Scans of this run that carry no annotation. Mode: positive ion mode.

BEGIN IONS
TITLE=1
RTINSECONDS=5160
401.70 100
452.60 50
480.80 50
487.80 50
500.80 50
553.40 50
592.90 50
604.40 50
646.40 50
647.00 100
647.20 50
647.50 100
706.80 100
870.60 50
END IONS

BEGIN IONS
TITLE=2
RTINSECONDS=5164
480.40 33
572.90 33
574.70 33
592.45 33
593.70 67
594.90 33
604.50 33
604.70 33
605.50 100
666.10 33
734.10 33
735.60 33
760.40 33
886.20 67
END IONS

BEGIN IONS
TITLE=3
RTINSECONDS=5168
471.60 50
480.40 50
481.30 50
520.30 50
592.60 100
604.47 100
606.10 50
606.50 50
660.40 50
704.00 50
707.05 50
720.40 50
843.00 50
968.60 50
END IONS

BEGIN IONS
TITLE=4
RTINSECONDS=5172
522.00 67
572.80 33
592.70 100
593.00 33
593.80 33
597.70 67
603.50 33
604.30 33
604.70 33
605.20 33
605.70 33
621.10 67
694.70 67
702.70 67
END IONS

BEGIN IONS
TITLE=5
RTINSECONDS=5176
452.30 33
532.10 33
573.70 33
593.00 33
604.30 33
604.70 100
605.60 33
623.80 33
662.70 33
721.40 33
785.00 33
786.10 33
943.30 33
1116.80 33
END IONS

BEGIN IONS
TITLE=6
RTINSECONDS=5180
504.90 50
522.60 50
528.00 50
577.50 50
592.73 100
604.50 50
605.00 50
606.30 50
636.80 50
648.30 50
679.80 50
698.70 100
746.80 100
1119.60 100
END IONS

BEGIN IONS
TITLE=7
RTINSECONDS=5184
409.10 50
592.80 50
593.10 50
599.00 50
604.73 100
621.20 100
734.40 50
734.90 50
758.80 50
809.00 50
888.70 50
911.20 50
1196.30 100
1197.40 100
END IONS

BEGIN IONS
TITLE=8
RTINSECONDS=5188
403.00 50
428.60 50
434.60 50
444.30 50
480.70 50
528.40 50
585.50 50
592.50 50
592.80 50
604.20 50
605.07 100
605.80 50
626.90 50
1146.60 100
END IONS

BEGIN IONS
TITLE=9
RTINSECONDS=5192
522.60 50
535.00 50
586.90 50
593.00 50
593.30 50
604.30 50
604.55 100
605.13 100
605.60 100
606.10 50
614.60 50
655.00 50
751.30 100
1050.20 100
END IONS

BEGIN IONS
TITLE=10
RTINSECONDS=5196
514.60 100
516.50 100
518.80 100
592.40 100
592.70 100
604.50 100
604.70 100
605.20 100
606.00 100
606.30 100
638.90 100
706.50 100
786.40 100
787.70 100
END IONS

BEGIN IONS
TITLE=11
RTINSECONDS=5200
516.20 50
585.50 50
592.30 100
592.60 50
592.80 50
604.40 50
604.90 100
605.30 50
634.90 50
649.70 50
718.70 50
734.50 50
746.30 100
758.40 50
END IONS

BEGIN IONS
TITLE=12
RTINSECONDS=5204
425.40 50
471.40 100
495.20 50
592.80 50
604.10 50
605.00 50
662.60 50
707.70 50
732.50 50
748.90 50
755.90 100
761.20 50
814.10 50
846.00 50
END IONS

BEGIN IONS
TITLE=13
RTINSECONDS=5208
474.40 50
480.40 50
573.20 50
586.40 50
592.20 100
594.00 50
604.33 100
604.47 100
604.77 100
605.30 50
620.50 50
621.90 50
732.90 100
787.00 50
END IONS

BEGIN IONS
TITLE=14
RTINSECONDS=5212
471.00 67
493.50 33
593.40 100
604.00 67
604.45 33
606.70 67
629.90 33
630.60 33
669.40 33
762.80 33
788.90 33
832.90 67
1118.70 67
1119.50 67
END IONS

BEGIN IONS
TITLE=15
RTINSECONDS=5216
490.90 50
495.60 50
549.40 50
592.30 50
592.60 50
593.70 50
604.30 50
604.60 50
604.80 100
610.70 50
648.00 100
672.30 50
723.30 50
747.80 50
END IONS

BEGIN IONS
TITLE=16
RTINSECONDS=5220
480.70 50
496.50 50
508.70 50
563.00 100
572.40 50
573.20 50
586.70 50
592.20 50
592.80 100
593.40 100
604.45 50
604.90 100
606.60 50
646.60 100
END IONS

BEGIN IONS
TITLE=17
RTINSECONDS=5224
424.40 100
470.90 50
535.60 50
573.20 50
592.00 50
604.35 50
605.00 100
605.60 50
627.00 50
696.90 50
765.80 50
775.50 50
786.90 50
1134.70 100
END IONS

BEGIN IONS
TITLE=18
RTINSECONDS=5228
455.50 50
488.70 50
540.80 50
573.80 50
592.90 50
593.80 50
600.80 50
604.20 50
604.70 50
605.00 100
605.80 50
620.40 50
704.50 50
706.60 50
END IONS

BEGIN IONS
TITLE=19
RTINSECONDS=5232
424.80 50
539.60 50
592.50 50
592.80 50
593.50 50
593.70 50
603.80 50
604.45 50
604.80 50
605.10 50
605.40 50
618.60 50
646.80 50
1046.80 100
END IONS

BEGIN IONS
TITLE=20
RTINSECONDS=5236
458.20 50
480.60 50
493.90 50
494.30 50
525.20 50
554.60 50
592.80 50
601.30 50
605.05 50
620.20 50
621.80 50
674.70 50
888.20 100
1121.10 100
END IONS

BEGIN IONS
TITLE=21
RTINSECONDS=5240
441.50 33
514.70 33
522.80 33
540.10 67
592.50 33
593.20 100
604.30 100
604.60 33
604.83 67
605.20 33
606.00 33
607.30 67
979.10 67
1066.20 67
END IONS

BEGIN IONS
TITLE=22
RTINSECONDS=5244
440.40 33
490.30 33
592.50 100
592.80 33
604.10 33
604.50 33
604.75 33
605.20 33
649.60 33
664.60 33
732.60 67
761.00 33
802.50 33
811.00 33
END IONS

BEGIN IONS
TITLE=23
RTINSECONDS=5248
514.40 50
544.60 50
592.70 50
617.40 50
620.60 50
705.30 100
760.70 50
817.70 50
859.20 50
1022.90 50
1033.30 50
1103.20 50
1114.20 50
1120.00 50
END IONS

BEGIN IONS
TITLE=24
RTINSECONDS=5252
424.40 67
489.80 33
536.30 33
592.60 67
604.40 67
605.30 33
702.20 33
720.00 33
731.30 33
733.80 33
735.70 33
816.90 67
1119.40 100
1128.60 67
END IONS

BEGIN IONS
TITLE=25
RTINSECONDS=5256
488.80 50
592.50 50
593.50 50
604.85 50
620.90 50
628.00 50
648.90 50
673.90 100
695.50 50
733.90 50
788.80 50
817.80 50
829.70 50
842.80 50
END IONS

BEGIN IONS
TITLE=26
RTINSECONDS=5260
573.50 50
588.10 50
592.50 50
604.10 50
604.30 50
604.60 50
604.80 50
605.50 50
691.90 50
759.80 50
862.50 100
1120.00 100
1120.40 100
1145.87 100
END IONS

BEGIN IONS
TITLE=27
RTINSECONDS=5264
451.90 33
480.80 100
592.50 33
604.10 33
604.60 33
604.68 67
605.50 33
620.80 33
637.10 33
716.10 33
736.00 33
798.90 33
803.10 33
1030.90 67
END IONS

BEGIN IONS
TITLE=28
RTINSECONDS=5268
437.70 100
603.80 100
604.20 100
604.45 100
604.70 100
605.60 100
607.50 100
635.50 100
733.80 100
746.70 100
748.30 100
761.80 100
765.10 100
887.70 100
END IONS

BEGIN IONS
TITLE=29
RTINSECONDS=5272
468.70 100
480.60 100
508.60 100
586.50 100
592.70 100
604.20 100
734.70 100
758.40 100
772.40 100
832.90 100
889.20 100
1058.80 100
1172.30 100
1173.40 100
END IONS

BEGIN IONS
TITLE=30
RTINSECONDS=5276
480.85 50
536.60 50
593.60 50
604.30 50
604.60 100
604.90 100
606.10 50
608.10 100
608.40 50
672.60 50
717.80 50
778.90 50
783.20 50
786.50 50
END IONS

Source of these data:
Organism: Mus musculus
Mass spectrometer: ABI Sciex 4000 QTrap
Study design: Lipidomics of fibroblasts defective in peroxisome division factors (DLP1, NME3, Pex11β) compared with controls. Mouse embryonic fibroblasts from Drp1- and Pex11β-knockout mice are compared with wild type. Phospholipid composition was measured by targeted LC-MS/MS.
Run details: method: reversed phase, PC detection; material: cultured mouse embryonic fibroblasts; chromatography: Reversed phase; Aquity BEH C18 (150 × 1.0 mm, 1.7 μm)
Dataset: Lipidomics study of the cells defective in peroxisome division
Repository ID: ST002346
